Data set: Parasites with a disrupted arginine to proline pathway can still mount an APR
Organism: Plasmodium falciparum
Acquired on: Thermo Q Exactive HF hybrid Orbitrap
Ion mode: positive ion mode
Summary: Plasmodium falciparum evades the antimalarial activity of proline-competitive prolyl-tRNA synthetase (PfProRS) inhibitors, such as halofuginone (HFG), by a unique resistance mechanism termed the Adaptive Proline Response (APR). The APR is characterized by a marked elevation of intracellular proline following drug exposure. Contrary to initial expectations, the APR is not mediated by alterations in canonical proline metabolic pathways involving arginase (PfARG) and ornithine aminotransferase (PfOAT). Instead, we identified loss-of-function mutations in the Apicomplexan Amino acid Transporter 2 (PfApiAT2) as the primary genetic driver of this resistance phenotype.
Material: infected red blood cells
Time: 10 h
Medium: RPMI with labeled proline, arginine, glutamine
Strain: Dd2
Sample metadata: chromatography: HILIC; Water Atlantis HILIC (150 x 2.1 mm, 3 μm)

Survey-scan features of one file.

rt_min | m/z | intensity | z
8.93 | 100.076 | 3.3e6 | -
8.93 | 84.960 | 2.2e6 | -
8.93 | 74.096 | 2.0e6 | -
8.93 | 184.986 | 1.0e6 | -
8.93 | 146.980 | 4.7e5 | -
8.93 | 144.982 | 9.8e5 | -
8.94 | 182.985 | 5.1e5 | 1
8.94 | 141.959 | 4.7e5 | -
8.95 | 141.000 | 7.5e5 | -
8.95 | 118.065 | 6.9e5 | -
8.95 | 100.076 | 3.3e6 | -
8.95 | 104.107 | 6.8e5 | -
8.96 | 153.033 | 4.6e5 | -
8.96 | 184.986 | 8.4e5 | -
8.97 | 143.997 | 1.2e6 | -
8.97 | 124.087 | 9.2e5 | -
8.97 | 118.065 | 6.4e5 | -
8.97 | 74.096 | 1.8e6 | -
8.97 | 196.170 | 3.7e6 | -
8.97 | 199.189 | 7.2e5 | -
8.97 | 141.959 | 4.3e5 | -
8.98 | 152.947 | 7.6e5 | -
8.98 | 130.159 | 6.8e5 | -
8.98 | 100.076 | 3.2e6 | -
8.99 | 100.076 | 3.4e6 | -
8.99 | 151.035 | 2.0e6 | -
8.99 | 143.997 | 1.3e6 | -
8.99 | 140.068 | 7.9e5 | -
9.00 | 163.116 | 9.2e5 | 1
9.00 | 196.170 | 3.8e6 | -
9.00 | 152.947 | 8.0e5 | -
9.00 | 104.107 | 5.5e5 | -
9.01 | 142.026 | 2.0e6 | -
9.01 | 74.096 | 1.8e6 | -
9.01 | 247.166 | 1.4e6 | -
9.01 | 144.982 | 8.5e5 | -
9.01 | 188.128 | 7.3e5 | 1
9.01 | 199.189 | 7.0e5 | 1
9.02 | 84.960 | 3.5e6 | -
9.02 | 158.027 | 2.4e6 | -
9.02 | 143.997 | 1.2e6 | -
9.03 | 172.133 | 5.2e5 | -
9.04 | 142.026 | 3.0e6 | -
9.04 | 74.096 | 1.9e6 | -
9.05 | 143.997 | 1.3e6 | -
9.05 | 151.035 | 1.2e6 | -
9.05 | 124.087 | 8.7e5 | -
9.05 | 131.118 | 3.2e6 | -
9.05 | 156.042 | 7.4e5 | -
9.05 | 130.159 | 7.2e5 | -
9.05 | 163.133 | 5.6e5 | -
9.06 | 144.982 | 9.2e5 | -
9.06 | 187.225 | 1.2e6 | -
9.07 | 196.170 | 3.9e6 | -
9.07 | 156.042 | 8.0e5 | -
9.07 | 141.000 | 7.7e5 | -
9.07 | 118.065 | 7.6e5 | -
9.07 | 142.026 | 3.5e6 | -
9.07 | 84.960 | 3.3e6 | -
9.07 | 132.121 | 4.5e5 | -
9.08 | 309.137 | 1.3e6 | 1
9.08 | 188.074 | 5.9e5 | 1
9.10 | 143.997 | 1.2e6 | -
9.10 | 164.008 | 6.4e5 | 1
9.10 | 141.958 | 4.4e5 | -
9.10 | 132.121 | 7.4e5 | 1
9.11 | 100.076 | 3.6e6 | -
9.11 | 151.035 | 7.9e5 | -
9.11 | 199.189 | 7.1e5 | -
9.11 | 265.177 | 4.2e5 | 1
9.12 | 196.170 | 3.8e6 | -
9.12 | 162.112 | 8.3e5 | -
9.15 | 140.068 | 2.6e6 | 1
9.15 | 74.096 | 1.8e6 | -
9.15 | 119.090 | 1.6e6 | 1
9.15 | 156.042 | 1.2e6 | 1
9.15 | 130.159 | 6.7e5 | -
9.15 | 162.112 | 6.3e5 | -
9.15 | 84.960 | 2.7e6 | -
9.15 | 158.027 | 2.7e6 | -
9.15 | 216.085 | 1.7e6 | -
9.15 | 141.000 | 9.9e5 | -
9.15 | 231.116 | 9.0e5 | -
9.16 | 144.982 | 8.4e5 | -
9.17 | 130.159 | 6.8e5 | -
9.18 | 142.026 | 2.9e6 | -
9.18 | 196.170 | 4.0e6 | 1
9.18 | 143.997 | 1.1e6 | -
9.18 | 124.087 | 8.4e5 | -
9.18 | 172.133 | 6.0e5 | -
9.18 | 197.173 | 5.8e5 | 1
9.18 | 100.076 | 3.5e6 | -
9.19 | 216.085 | 1.5e6 | -
9.19 | 141.000 | 9.0e5 | -
9.20 | 100.076 | 3.6e6 | -
9.20 | 84.960 | 2.7e6 | -
9.22 | 158.027 | 2.3e6 | -
9.22 | 216.085 | 1.5e6 | -
9.22 | 141.000 | 8.4e5 | -
9.22 | 100.076 | 3.4e6 | -
9.23 | 143.997 | 9.2e5 | -
9.23 | 100.076 | 3.6e6 | -
9.23 | 130.159 | 6.7e5 | -
9.24 | 375.223 | 1.1e6 | 1
9.24 | 124.087 | 8.2e5 | -
9.24 | 199.189 | 7.4e5 | 1
9.25 | 144.982 | 8.0e5 | -
9.25 | 130.159 | 6.7e5 | -
9.26 | 118.065 | 6.3e5 | -
9.27 | 194.115 | 7.6e5 | 1
9.27 | 172.133 | 5.8e5 | -
9.28 | 130.159 | 6.5e5 | -
9.28 | 123.056 | 4.8e5 | -
9.29 | 199.189 | 6.0e5 | -
9.29 | 131.118 | 5.4e5 | -
9.29 | 84.960 | 2.1e6 | -
9.29 | 187.225 | 1.2e6 | -
9.29 | 158.027 | 2.2e6 | -
9.29 | 199.101 | 1.2e6 | -
9.29 | 141.000 | 8.0e5 | -
9.30 | 143.997 | 6.8e5 | -
9.30 | 163.133 | 4.8e5 | -
9.31 | 176.116 | 7.4e5 | -
9.31 | 144.982 | 7.0e5 | -
9.32 | 196.170 | 3.9e6 | -
9.32 | 664.116 | 2.7e6 | 1
9.32 | 199.101 | 2.1e6 | -
9.32 | 123.055 | 9.6e5 | 1
9.32 | 130.159 | 7.1e5 | -
9.33 | 100.076 | 3.5e6 | -
9.33 | 294.198 | 1.3e6 | 1
9.33 | 353.231 | 3.6e6 | 1
9.33 | 84.960 | 1.7e6 | -
9.33 | 351.230 | 1.6e6 | 1
9.33 | 176.116 | 1.3e6 | -
9.33 | 118.071 | 5.4e5 | -
9.33 | 160.093 | 4.5e5 | -
9.34 | 214.086 | 4.5e5 | -
9.35 | 199.101 | 2.6e6 | 1
9.35 | 196.170 | 4.0e6 | -
9.35 | 177.115 | 1.1e6 | -
9.36 | 144.102 | 2.4e6 | -
9.36 | 178.116 | 1.6e6 | -
9.36 | 130.159 | 6.9e5 | -
9.36 | 447.067 | 6.4e5 | 1
9.36 | 197.101 | 5.6e5 | -
9.36 | 177.123 | 1.2e6 | 1
9.36 | 130.098 | 9.4e5 | -
9.36 | 375.213 | 7.3e5 | 1
9.36 | 172.133 | 6.8e5 | -
9.36 | 199.189 | 6.5e5 | -
9.36 | 324.058 | 6.3e5 | -
9.36 | 118.071 | 5.4e5 | -
9.36 | 177.124 | 1.1e6 | 1
9.36 | 124.087 | 8.7e5 | -
9.36 | 144.982 | 6.9e5 | -
9.37 | 141.000 | 8.2e5 | -
9.38 | 158.027 | 2.7e6 | -
9.38 | 216.085 | 1.6e6 | -
9.38 | 177.115 | 7.2e5 | -
9.39 | 74.096 | 1.8e6 | -
9.39 | 187.225 | 1.4e6 | -
9.39 | 171.149 | 4.0e5 | -
9.39 | 320.213 | 5.7e5 | 1
9.40 | 196.170 | 4.0e6 | -
9.40 | 118.071 | 3.8e6 | -
9.40 | 100.076 | 3.7e6 | -
9.40 | 116.071 | 2.3e6 | -
9.41 | 117.087 | 1.9e6 | 1
9.42 | 157.080 | 8.1e5 | 1
9.42 | 141.000 | 7.3e5 | -
9.42 | 118.086 | 3.0e6 | -
9.42 | 155.079 | 8.2e5 | -
9.42 | 177.115 | 6.0e5 | -
9.42 | 219.050 | 4.7e5 | -
9.43 | 156.077 | 3.7e6 | -
9.43 | 199.101 | 1.0e6 | -
9.43 | 134.094 | 4.7e5 | -
9.43 | 141.000 | 9.0e5 | -
9.44 | 100.076 | 3.6e6 | -
9.44 | 119.075 | 2.7e6 | -
9.45 | 100.076 | 3.5e6 | -
9.45 | 71.062 | 2.5e6 | 1
9.45 | 179.061 | 1.4e6 | -
9.45 | 134.094 | 8.2e5 | -
9.45 | 219.050 | 7.2e5 | -
9.45 | 217.049 | 5.2e5 | -
9.46 | 158.027 | 2.3e6 | -
9.46 | 177.061 | 7.8e5 | 1
9.46 | 171.149 | 4.0e5 | 1
9.46 | 231.116 | 9.7e5 | -
9.46 | 125.986 | 3.8e6 | -
9.46 | 155.079 | 3.5e6 | 1
9.46 | 178.123 | 2.7e6 | -
9.46 | 70.065 | 1.7e6 | 1
9.46 | 134.094 | 8.6e5 | -
9.46 | 219.050 | 7.0e5 | 1
9.47 | 89.107 | 1.2e6 | -
9.48 | 155.079 | 3.0e6 | -
9.48 | 124.087 | 8.0e5 | -
9.48 | 144.982 | 7.3e5 | -
9.48 | 173.053 | 4.2e5 | -
9.48 | 73.078 | 7.4e5 | -
9.48 | 90.104 | 6.7e5 | -
9.49 | 136.101 | 3.1e6 | -
9.49 | 147.113 | 1.1e6 | -
9.49 | 167.013 | 1.9e6 | -
9.50 | 125.986 | 3.8e6 | -
9.50 | 100.076 | 3.5e6 | -
9.50 | 155.079 | 2.2e6 | -
9.50 | 189.135 | 1.0e6 | -
9.50 | 141.959 | 4.1e5 | -
9.51 | 134.100 | 2.0e6 | 1
9.51 | 70.065 | 7.7e5 | -
9.51 | 167.013 | 1.7e6 | -
9.51 | 74.096 | 1.5e6 | -
9.51 | 191.077 | 9.9e5 | -
9.51 | 86.096 | 5.0e5 | -
9.52 | 129.102 | 1.3e6 | -
9.52 | 158.027 | 2.3e6 | -
9.52 | 145.133 | 4.5e5 | -
9.53 | 163.144 | 4.6e5 | 1
9.53 | 118.090 | 4.2e5 | -
9.53 | 90.104 | 2.3e6 | -
9.53 | 148.110 | 1.2e6 | -
9.53 | 90.111 | 8.3e5 | -
9.53 | 191.135 | 5.7e5 | 1
9.54 | 117.074 | 2.4e6 | -
9.54 | 73.078 | 2.7e6 | 1
9.55 | 219.141 | 6.0e5 | -
9.55 | 347.148 | 4.4e5 | -
9.55 | 440.199 | 5.2e5 | -
9.56 | 115.087 | 3.5e6 | -
9.56 | 117.074 | 1.9e6 | -
9.56 | 141.000 | 9.9e5 | -
9.56 | 70.065 | 5.2e5 | -
9.56 | 337.181 | 6.8e5 | -
9.57 | 100.076 | 3.5e6 | -
9.57 | 125.986 | 2.6e6 | -
9.57 | 131.083 | 4.3e5 | -
9.57 | 359.163 | 4.2e6 | 1
9.57 | 689.320 | 7.4e5 | 1
9.57 | 499.252 | 7.1e5 | 1
9.57 | 477.270 | 6.2e5 | 1
9.57 | 192.080 | 4.9e5 | -
9.57 | 315.200 | 4.2e5 | -
9.57 | 148.110 | 2.6e6 | -
9.57 | 527.251 | 2.0e6 | 1
9.57 | 231.065 | 1.7e6 | -
9.57 | 521.234 | 7.3e5 | 1
9.57 | 101.107 | 6.4e5 | -
9.57 | 331.164 | 5.8e5 | -
9.58 | 309.165 | 1.9e6 | 1
9.58 | 331.147 | 1.1e6 | -
9.58 | 207.050 | 4.9e5 | -
9.58 | 102.091 | 6.7e5 | -
9.59 | 185.069 | 1.0e6 | -
9.60 | 142.026 | 6.7e5 | -
9.60 | 115.087 | 1.9e6 | -
9.60 | 117.087 | 3.4e6 | -
9.60 | 125.986 | 2.7e6 | -
9.61 | 131.090 | 4.2e6 | -
9.62 | 74.096 | 1.7e6 | -
9.62 | 125.986 | 3.0e6 | -
9.63 | 203.150 | 1.0e6 | 1
9.64 | 118.086 | 2.2e6 | -
9.64 | 167.013 | 1.6e6 | 1
9.64 | 229.154 | 1.2e6 | 1
9.65 | 196.170 | 3.7e6 | -
9.65 | 158.027 | 2.1e6 | -
9.65 | 73.078 | 9.5e5 | 1
9.66 | 125.986 | 3.0e6 | -
9.66 | 100.076 | 3.5e6 | -
9.67 | 115.087 | 1.2e6 | -
9.67 | 131.090 | 7.8e5 | -
9.67 | 196.170 | 3.8e6 | -
9.67 | 169.095 | 2.9e6 | -
9.68 | 125.986 | 3.0e6 | -
9.68 | 178.123 | 6.5e5 | -
9.68 | 118.065 | 7.7e5 | -
9.69 | 118.071 | 3.6e6 | -
9.69 | 100.076 | 3.6e6 | -
9.69 | 167.013 | 1.5e6 | -
9.69 | 175.119 | 2.2e6 | 1
9.69 | 169.095 | 2.1e6 | -
9.69 | 73.078 | 5.7e5 | -
9.70 | 117.087 | 1.3e6 | -
9.70 | 172.133 | 5.8e5 | -
9.70 | 144.982 | 7.2e5 | -
9.71 | 158.027 | 2.4e6 | -
9.71 | 148.116 | 1.2e6 | -
9.71 | 89.107 | 4.0e6 | -
9.71 | 118.066 | 6.8e5 | -
9.72 | 74.096 | 1.6e6 | -
9.72 | 124.087 | 7.7e5 | -
9.72 | 142.026 | 7.2e5 | -
9.72 | 163.133 | 6.2e5 | -
9.72 | 171.149 | 4.2e5 | -
9.72 | 194.154 | 4.1e5 | -
9.72 | 118.086 | 2.1e6 | -
9.72 | 118.065 | 7.4e5 | -
9.72 | 144.982 | 7.0e5 | -
9.73 | 115.087 | 6.6e5 | -
9.73 | 89.107 | 3.6e6 | -
9.73 | 130.159 | 7.1e5 | -
9.74 | 187.225 | 1.4e6 | -
9.74 | 279.093 | 1.2e6 | -
9.74 | 124.087 | 7.1e5 | -
9.74 | 302.134 | 4.2e5 | 1
9.74 | 118.065 | 7.5e5 | -
9.74 | 122.071 | 5.4e5 | -
9.75 | 141.000 | 9.0e5 | -
9.75 | 234.181 | 8.0e5 | -
9.75 | 158.027 | 2.6e6 | -
9.75 | 117.087 | 5.2e5 | -
9.75 | 73.078 | 4.6e5 | -
9.75 | 203.150 | 4.2e5 | -
9.76 | 100.076 | 3.7e6 | -
9.76 | 175.119 | 9.2e5 | -
9.76 | 122.071 | 1.8e6 | -
9.76 | 167.013 | 1.4e6 | -
9.76 | 175.119 | 1.2e6 | -
9.76 | 84.081 | 1.0e6 | -
9.77 | 100.076 | 3.6e6 | -
9.77 | 144.102 | 4.0e5 | -
9.78 | 116.071 | 7.9e5 | -
9.78 | 118.065 | 7.5e5 | -
9.78 | 174.160 | 1.0e6 | -
9.78 | 144.982 | 6.2e5 | -
9.79 | 100.076 | 3.5e6 | -
9.79 | 141.000 | 8.7e5 | -
9.79 | 118.071 | 8.8e5 | -
9.79 | 144.982 | 7.0e5 | -
9.80 | 144.048 | 3.2e6 | -
9.80 | 125.986 | 3.0e6 | -
9.80 | 167.013 | 1.4e6 | -
9.80 | 124.087 | 7.6e5 | -
9.81 | 216.085 | 1.6e6 | -
9.81 | 135.097 | 1.0e6 | -
9.81 | 124.087 | 6.8e5 | -
9.82 | 144.048 | 4.1e6 | 1
9.82 | 234.181 | 3.1e6 | -
9.82 | 266.108 | 7.0e5 | 1
9.82 | 216.085 | 1.2e6 | -
9.83 | 89.107 | 2.3e6 | -
9.83 | 158.027 | 1.8e6 | -
9.83 | 141.000 | 7.2e5 | -
9.84 | 100.076 | 3.7e6 | -
9.84 | 125.986 | 2.9e6 | -
9.84 | 161.128 | 4.3e5 | -
9.84 | 171.149 | 4.1e5 | -
9.84 | 187.225 | 1.5e6 | -
9.84 | 167.013 | 1.3e6 | -
9.84 | 130.159 | 7.3e5 | -
9.85 | 100.076 | 3.4e6 | -
9.85 | 74.096 | 1.6e6 | -
9.85 | 135.098 | 7.9e5 | -
9.85 | 163.133 | 5.7e5 | -
9.85 | 133.097 | 4.5e5 | -
9.85 | 279.093 | 1.3e6 | -
9.85 | 141.958 | 4.3e5 | -
9.85 | 196.170 | 4.2e6 | 1
9.85 | 125.986 | 2.7e6 | -
9.85 | 158.027 | 1.9e6 | -
9.85 | 161.128 | 7.3e5 | 1
9.85 | 123.075 | 5.4e5 | -
9.86 | 124.087 | 7.6e5 | -
9.86 | 84.960 | 8.7e5 | -
9.86 | 288.289 | 4.0e5 | -
9.87 | 172.133 | 6.9e5 | -
9.87 | 118.071 | 4.5e5 | -
9.88 | 100.076 | 3.8e6 | -
9.88 | 216.085 | 1.5e6 | -
9.88 | 141.000 | 8.2e5 | -
9.88 | 161.128 | 6.8e5 | -
9.89 | 125.986 | 2.6e6 | -
9.89 | 130.159 | 6.6e5 | -
9.89 | 171.149 | 4.5e5 | -
9.89 | 189.171 | 9.4e5 | -
9.89 | 174.160 | 2.6e6 | 1
9.89 | 163.133 | 5.7e5 | -
9.90 | 84.960 | 9.3e5 | -
9.90 | 130.159 | 6.6e5 | -
9.90 | 89.107 | 1.8e6 | -
9.91 | 158.027 | 2.7e6 | -
9.91 | 216.085 | 1.6e6 | -
9.92 | 141.000 | 8.7e5 | -
9.92 | 118.065 | 7.8e5 | -
9.92 | 125.986 | 2.5e6 | -
9.92 | 124.087 | 7.1e5 | -
9.92 | 142.026 | 4.6e5 | -
9.92 | 204.153 | 1.9e6 | 1
9.93 | 167.013 | 1.1e6 | -
9.94 | 167.013 | 1.1e6 | -
9.94 | 72.081 | 3.7e6 | -
9.94 | 125.986 | 2.5e6 | -
9.94 | 124.087 | 6.7e5 | -
9.95 | 100.076 | 3.5e6 | -
9.95 | 187.225 | 1.3e6 | -
9.95 | 122.071 | 9.2e5 | -
